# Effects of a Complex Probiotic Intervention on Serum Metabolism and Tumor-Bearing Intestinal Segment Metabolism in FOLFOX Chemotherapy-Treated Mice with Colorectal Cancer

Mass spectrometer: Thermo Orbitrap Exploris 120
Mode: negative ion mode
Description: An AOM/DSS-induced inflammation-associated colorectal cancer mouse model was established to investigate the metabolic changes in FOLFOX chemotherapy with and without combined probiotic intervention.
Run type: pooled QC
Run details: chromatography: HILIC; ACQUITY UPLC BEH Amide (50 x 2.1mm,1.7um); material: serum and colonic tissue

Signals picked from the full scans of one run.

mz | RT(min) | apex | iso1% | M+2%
378.083 | 0.92 | 1.2e5 | - | -
587.005 | 0.92 | 1.1e5 | - | -
521.032 | 0.92 | 1.0e5 | - | -
167.020 | 0.92 | 9.9e4 | - | -
270.963 | 0.92 | 9.9e4 | - | -
126.019 | 0.92 | 9.3e4 | - | -
240.017 | 0.92 | 8.9e4 | - | -
254.219 | 0.92 | 8.5e4 | - | -
154.025 | 0.93 | 2.0e6 | - | -
237.060 | 0.93 | 1.8e6 | 9 | -
669.019 | 0.93 | 1.1e6 | 22 | -
982.620 | 0.93 | 9.0e5 | 53 | 37
956.603 | 0.93 | 8.1e5 | 51 | 27
297.982 | 0.93 | 7.4e5 | - | -
121.999 | 0.93 | 4.2e5 | - | -
873.065 | 0.93 | 4.1e5 | 30 | -
285.963 | 0.93 | 3.8e5 | - | -
738.022 | 0.93 | 3.3e5 | - | -
753.995 | 0.93 | 3.1e5 | - | -
229.143 | 0.93 | 2.9e5 | - | -
186.986 | 0.93 | 2.9e5 | - | -
857.090 | 0.93 | 2.7e5 | - | -
618.953 | 0.93 | 2.6e5 | - | -
602.979 | 0.93 | 2.5e5 | - | -
558.996 | 0.93 | 2.5e5 | - | -
324.064 | 0.93 | 1.8e5 | - | -
330.037 | 0.93 | 1.7e5 | - | -
377.051 | 0.93 | 1.7e5 | - | -
377.195 | 0.93 | 1.6e5 | - | -
186.055 | 0.93 | 1.6e5 | - | -
244.975 | 0.93 | 1.5e5 | - | -
722.048 | 0.93 | 1.5e5 | - | -
117.928 | 0.93 | 1.4e5 | - | -
172.039 | 0.93 | 1.4e5 | - | -
1174.611 | 0.93 | 1.4e5 | - | -
407.006 | 0.93 | 1.4e5 | - | -
490.983 | 0.93 | 1.3e5 | - | -
838.973 | 0.93 | 1.3e5 | - | -
190.050 | 0.93 | 1.3e5 | - | -
118.992 | 0.93 | 1.3e5 | - | -
389.031 | 0.93 | 1.2e5 | - | -
375.077 | 0.93 | 1.2e5 | - | -
487.270 | 0.93 | 1.0e5 | - | -
124.040 | 0.93 | 1.0e5 | - | -
283.254 | 0.93 | 9.0e4 | - | -
518.002 | 0.94 | 1.7e6 | 15 | 9
502.028 | 0.94 | 1.1e6 | 14 | -
139.001 | 0.94 | 4.1e5 | - | -
335.077 | 0.94 | 3.9e5 | - | -
889.038 | 0.94 | 3.2e5 | - | -
1006.619 | 0.94 | 2.1e5 | 61 | -
127.014 | 0.94 | 1.9e5 | - | -
974.014 | 0.94 | 1.9e5 | - | -
886.547 | 0.94 | 1.8e5 | - | -
349.057 | 0.94 | 1.6e5 | - | -
1009.703 | 0.94 | 1.6e5 | - | -
641.088 | 0.94 | 1.5e5 | - | -
350.088 | 0.94 | 1.5e5 | - | -
930.590 | 0.94 | 1.5e5 | - | -
287.961 | 0.94 | 1.4e5 | - | -
130.087 | 0.94 | 1.4e5 | - | -
456.990 | 0.94 | 1.2e5 | - | -
355.019 | 0.94 | 1.2e5 | - | -
499.053 | 0.94 | 1.1e5 | - | -
475.009 | 0.94 | 1.1e5 | - | -
295.007 | 0.94 | 1.0e5 | - | -
846.460 | 0.94 | 9.6e4 | - | -
82.954 | 0.94 | 9.2e4 | - | -
533.975 | 0.95 | 6.9e5 | - | -
137.986 | 0.95 | 6.4e5 | - | -
424.085 | 0.95 | 4.4e5 | - | -
281.087 | 0.95 | 4.2e5 | - | -
254.989 | 0.95 | 2.4e5 | - | -
374.980 | 0.95 | 1.4e5 | - | -
192.050 | 0.95 | 1.3e5 | - | -
296.955 | 0.95 | 1.3e5 | - | -
128.046 | 0.95 | 1.2e5 | - | -
296.926 | 0.95 | 1.2e5 | - | -
392.005 | 0.95 | 1.1e5 | - | -
515.027 | 0.95 | 1.0e5 | - | -
279.033 | 0.96 | 7.7e5 | - | -
577.372 | 0.96 | 2.7e5 | - | -
390.954 | 0.96 | 1.2e5 | - | -
383.116 | 0.96 | 1.1e5 | - | -
334.081 | 0.96 | 1.0e5 | - | -
196.957 | 0.96 | 9.7e4 | - | -
281.012 | 0.96 | 9.7e4 | - | -
703.930 | 0.96 | 8.7e4 | - | -
197.046 | 0.97 | 3.9e5 | - | -
382.959 | 0.97 | 2.1e5 | - | -
337.075 | 0.97 | 2.0e5 | - | -
483.910 | 0.97 | 1.4e5 | - | -
484.273 | 0.97 | 1.2e5 | - | -
206.048 | 0.97 | 1.2e5 | - | -
114.936 | 0.97 | 1.1e5 | - | -
242.175 | 0.97 | 1.1e5 | - | -
847.624 | 0.97 | 1.0e5 | - | -
149.944 | 0.97 | 6.9e4 | - | -
345.117 | 0.98 | 2.6e5 | - | -
440.059 | 0.98 | 2.5e5 | - | -
